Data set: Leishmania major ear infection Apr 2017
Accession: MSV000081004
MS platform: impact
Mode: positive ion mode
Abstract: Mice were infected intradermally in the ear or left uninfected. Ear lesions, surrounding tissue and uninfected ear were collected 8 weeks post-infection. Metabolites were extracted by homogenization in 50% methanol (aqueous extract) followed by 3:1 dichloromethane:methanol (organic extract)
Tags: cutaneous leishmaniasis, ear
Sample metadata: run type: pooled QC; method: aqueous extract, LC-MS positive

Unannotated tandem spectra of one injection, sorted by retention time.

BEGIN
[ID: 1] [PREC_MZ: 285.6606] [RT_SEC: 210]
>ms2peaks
(81.077,17) (86.103,61) (98.989,13) (104.113,100) (112.997,12) (125.006,29) (131.008,17) (136.935,34) (149.017,26) (154.947,57)
(172.956,42) (180.965,14) (184.077,74) (190.968,57) (198.972,22) (210.974,13) (216.982,50) (228.981,19)
END

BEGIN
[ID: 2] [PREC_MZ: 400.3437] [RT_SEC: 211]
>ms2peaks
(85.036,100) (86.038,3) (144.108,3) (341.272,4) (398.243,32) (400.344,24)
END

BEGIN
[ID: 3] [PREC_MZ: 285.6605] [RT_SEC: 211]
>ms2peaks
(86.103,67) (104.113,100) (105.050,15) (118.925,15) (125.006,37) (131.007,18) (136.935,36) (149.017,18) (154.948,46) (162.952,10)
(172.958,58) (174.987,10) (180.963,22) (184.078,49) (190.967,61) (198.972,42) (216.985,32) (228.981,15)
END

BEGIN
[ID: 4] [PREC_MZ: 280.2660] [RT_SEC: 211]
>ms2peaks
(79.062,14) (81.078,28) (86.104,45) (95.091,19) (98.991,13) (104.113,46) (118.928,15) (125.005,41) (136.936,50) (149.027,17)
(154.947,52) (172.956,66) (180.962,13) (184.078,57) (190.967,100) (198.972,28) (216.983,23) (240.103,15)
END

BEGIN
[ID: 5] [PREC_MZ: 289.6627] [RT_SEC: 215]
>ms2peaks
(79.063,18) (81.077,42) (86.103,80) (95.094,19) (102.099,44) (104.112,100) (116.988,18) (125.005,41) (131.004,16) (136.935,17)
(154.946,29) (172.957,41) (184.076,96) (190.965,44) (198.966,18) (199.941,29) (216.984,32) (240.105,32)
END

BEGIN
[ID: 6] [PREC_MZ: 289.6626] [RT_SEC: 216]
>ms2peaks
(79.062,14) (81.078,14) (86.104,39) (95.092,14) (98.991,13) (102.096,18) (104.114,62) (125.006,33) (131.008,26) (136.935,19)
(154.953,21) (172.956,37) (184.078,100) (188.930,16) (190.966,56) (198.975,17) (199.942,20) (216.984,32)
END

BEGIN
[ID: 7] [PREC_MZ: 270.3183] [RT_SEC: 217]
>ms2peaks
(86.102,8) (104.113,16) (113.000,8) (116.033,7) (125.006,8) (136.938,38) (154.947,39) (155.956,10) (172.958,45) (184.077,7)
(186.927,6) (190.963,54) (199.940,8) (214.009,8) (216.983,7) (228.980,8) (240.107,10) (270.318,100)
END

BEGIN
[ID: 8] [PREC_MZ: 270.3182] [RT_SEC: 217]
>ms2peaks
(81.077,8) (82.080,4) (94.857,5) (95.057,4) (98.992,5) (104.111,7) (118.050,4) (118.928,8) (131.090,4) (136.936,26)
(154.949,36) (172.958,45) (190.112,4) (190.967,31) (198.970,4) (216.986,6) (228.982,6) (270.318,100)
END

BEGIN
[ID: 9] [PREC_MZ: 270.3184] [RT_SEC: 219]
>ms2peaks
(79.973,9) (104.111,20) (118.927,9) (125.006,11) (136.936,34) (154.946,67) (170.087,9) (172.957,92) (184.081,18) (189.953,7)
(190.967,100) (198.969,16) (208.977,7) (216.978,19) (229.994,13) (242.072,8) (258.043,8) (270.318,64)
END

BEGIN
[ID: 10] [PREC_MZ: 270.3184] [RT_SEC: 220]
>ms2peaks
(74.983,8) (86.103,27) (104.115,19) (105.074,10) (118.925,14) (134.103,10) (136.937,28) (154.948,54) (172.956,54) (184.074,24)
(190.964,100) (194.998,8) (197.084,10) (197.986,8) (208.979,18) (210.969,8) (211.980,10) (228.987,13)
END

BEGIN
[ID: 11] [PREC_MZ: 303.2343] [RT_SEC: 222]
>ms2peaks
(79.063,19) (81.076,17) (86.104,32) (91.061,48) (93.078,22) (104.113,22) (105.076,42) (117.075,43) (125.005,26) (136.936,39)
(154.946,75) (172.957,81) (184.081,23) (190.966,100) (208.977,15) (216.982,13) (228.979,22) (303.231,13)
END

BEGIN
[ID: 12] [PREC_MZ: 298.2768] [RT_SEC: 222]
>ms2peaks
(79.062,31) (81.078,100) (83.092,31) (93.078,38) (95.094,67) (104.114,28) (109.108,20) (123.120,15) (125.006,25) (128.065,15)
(131.056,15) (136.939,36) (154.943,36) (172.959,86) (190.967,83) (210.966,20) (228.982,17) (245.231,14)
END

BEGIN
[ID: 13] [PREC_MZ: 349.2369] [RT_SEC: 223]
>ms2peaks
(81.077,16) (84.093,8) (89.072,7) (91.061,11) (97.038,8) (116.054,7) (121.035,9) (133.084,7) (134.949,8) (140.986,9)
(143.009,11) (184.073,9) (186.935,15) (190.968,7) (194.928,8) (211.110,9) (334.954,7) (349.236,100)
END

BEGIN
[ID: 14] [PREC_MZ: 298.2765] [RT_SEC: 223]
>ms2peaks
(81.078,51) (84.968,35) (86.104,26) (91.057,24) (93.078,21) (95.093,49) (98.994,17) (118.926,16) (123.123,29) (136.938,80)
(154.948,74) (155.110,18) (172.931,29) (172.956,33) (184.079,16) (190.967,100) (228.982,19) (232.978,18)
END

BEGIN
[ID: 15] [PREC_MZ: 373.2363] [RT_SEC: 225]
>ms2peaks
(81.078,11) (91.058,8) (109.072,8) (117.079,8) (162.109,11) (171.037,9) (186.902,11) (198.967,15) (208.977,12) (219.125,9)
(286.842,8) (302.184,11) (343.134,10) (353.201,11) (371.180,11) (371.239,14) (371.277,29) (373.237,100)
END

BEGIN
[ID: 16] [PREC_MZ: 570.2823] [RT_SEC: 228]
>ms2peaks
(79.062,46) (81.076,24) (86.104,84) (88.046,75) (91.059,44) (93.078,25) (95.093,20) (98.990,74) (104.114,51) (105.075,20)
(107.091,18) (117.075,17) (119.091,18) (125.006,40) (131.089,18) (184.078,100) (385.279,34) (386.278,20)
END

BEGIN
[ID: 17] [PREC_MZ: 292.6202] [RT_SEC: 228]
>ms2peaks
(79.062,14) (85.040,6) (86.103,10) (91.059,14) (95.056,8) (104.113,13) (105.076,10) (118.926,21) (136.936,86) (154.947,59)
(172.956,100) (180.960,16) (184.074,8) (190.967,95) (192.961,8) (198.979,9) (210.973,9) (216.981,14)
END

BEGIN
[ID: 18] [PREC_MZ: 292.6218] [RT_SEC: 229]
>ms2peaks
(79.063,14) (81.079,9) (88.046,15) (93.079,21) (102.933,9) (104.115,8) (118.927,10) (121.067,8) (125.008,16) (136.936,57)
(154.946,80) (172.955,63) (184.079,13) (190.966,100) (192.964,11) (210.972,11) (216.984,9) (228.984,16)
END

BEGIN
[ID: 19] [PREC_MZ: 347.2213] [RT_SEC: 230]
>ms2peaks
(88.054,11) (95.053,10) (123.019,9) (156.099,13) (157.003,11) (172.959,20) (190.070,10) (190.966,19) (219.054,10) (227.155,9)
(228.981,9) (230.948,9) (231.931,9) (242.946,9) (257.191,8) (303.014,8) (305.195,8) (347.218,100)
END

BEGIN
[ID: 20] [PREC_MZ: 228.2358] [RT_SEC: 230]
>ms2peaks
(77.046,7) (79.061,6) (81.075,8) (85.062,6) (88.085,11) (88.999,6) (91.062,8) (95.093,7) (105.052,8) (116.982,7)
(118.945,6) (118.973,10) (119.977,11) (120.983,7) (124.009,7) (142.986,7) (176.952,10) (228.235,100)
END

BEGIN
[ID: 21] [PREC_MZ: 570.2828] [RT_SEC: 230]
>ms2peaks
(79.061,35) (81.077,34) (86.103,47) (88.046,86) (91.061,50) (93.076,30) (95.092,15) (98.991,82) (104.113,29) (105.051,15)
(105.076,32) (117.077,18) (119.090,19) (125.005,44) (131.091,37) (173.026,22) (184.078,100) (385.274,23)
END

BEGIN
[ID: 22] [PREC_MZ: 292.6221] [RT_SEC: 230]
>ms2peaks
(79.063,8) (81.078,14) (88.047,10) (91.062,13) (95.094,7) (105.078,6) (107.094,9) (118.925,11) (136.937,47) (154.947,52)
(165.008,9) (172.956,57) (177.130,8) (190.967,100) (192.963,6) (198.986,7) (213.975,6) (228.980,6)
END

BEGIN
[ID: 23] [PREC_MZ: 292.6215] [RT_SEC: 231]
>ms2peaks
(79.062,10) (81.078,9) (88.047,18) (91.060,11) (104.113,8) (105.075,12) (118.925,17) (121.072,8) (131.094,8) (136.937,92)
(154.945,78) (172.958,77) (184.070,6) (190.967,100) (216.976,6) (228.984,13) (229.069,7) (246.996,7)
END

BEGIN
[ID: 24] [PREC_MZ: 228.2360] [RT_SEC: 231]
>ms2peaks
(83.048,12) (84.964,11) (93.077,12) (95.091,20) (102.095,24) (116.979,11) (118.974,24) (119.981,17) (125.101,13) (134.045,20)
(140.988,10) (154.942,12) (165.015,15) (176.943,9) (186.996,10) (193.912,13) (200.009,12) (228.236,100)
END

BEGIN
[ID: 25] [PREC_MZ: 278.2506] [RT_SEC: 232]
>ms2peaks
(77.046,14) (79.063,18) (81.077,61) (83.093,15) (91.060,19) (93.075,27) (95.092,97) (107.092,14) (136.937,100) (154.947,32)
(172.955,58) (184.080,20) (190.967,96) (216.986,17) (217.202,15) (228.982,13) (246.989,14) (261.225,24)
END

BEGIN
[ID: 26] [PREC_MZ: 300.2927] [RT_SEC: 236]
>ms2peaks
(79.060,34) (81.078,24) (88.046,22) (95.093,22) (105.051,13) (105.079,19) (118.928,17) (121.109,14) (136.936,48) (154.943,19)
(172.959,100) (190.933,12) (190.966,80) (192.969,19) (228.987,20) (231.004,14) (243.153,14) (300.290,41)
END

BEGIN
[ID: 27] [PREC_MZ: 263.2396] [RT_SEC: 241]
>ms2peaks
(74.947,11) (79.062,22) (81.077,100) (91.061,17) (93.078,18) (95.053,9) (95.092,80) (99.086,9) (105.049,12) (105.075,18)
(109.108,11) (119.092,14) (135.121,8) (151.151,11) (168.984,8) (172.956,8) (204.028,8) (263.240,16)
END

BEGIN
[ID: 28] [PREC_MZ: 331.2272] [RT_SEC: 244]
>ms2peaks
(81.077,41) (82.080,17) (91.061,44) (93.075,21) (95.092,36) (118.928,25) (131.093,28) (144.013,28) (146.997,22) (150.093,16)
(172.960,19) (173.929,20) (179.151,18) (190.967,28) (210.971,18) (211.941,21) (257.145,18) (331.224,100)
END

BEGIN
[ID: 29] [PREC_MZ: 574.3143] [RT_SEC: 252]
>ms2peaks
(79.061,56) (81.077,20) (86.103,14) (88.046,90) (91.062,37) (93.077,29) (95.092,31) (98.991,100) (105.077,26) (119.091,22)
(131.090,19) (133.106,12) (173.025,16) (184.077,21) (337.213,14) (387.289,18) (389.308,58) (390.311,12)
END

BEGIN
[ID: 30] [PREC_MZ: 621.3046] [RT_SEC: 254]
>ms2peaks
(79.062,32) (81.077,47) (91.060,44) (93.078,44) (95.092,29) (98.990,100) (105.075,32) (107.091,19) (116.998,16) (119.090,30)
(121.107,22) (131.093,16) (133.105,16) (155.014,25) (184.079,28) (203.182,22) (339.290,65) (361.275,56)
END
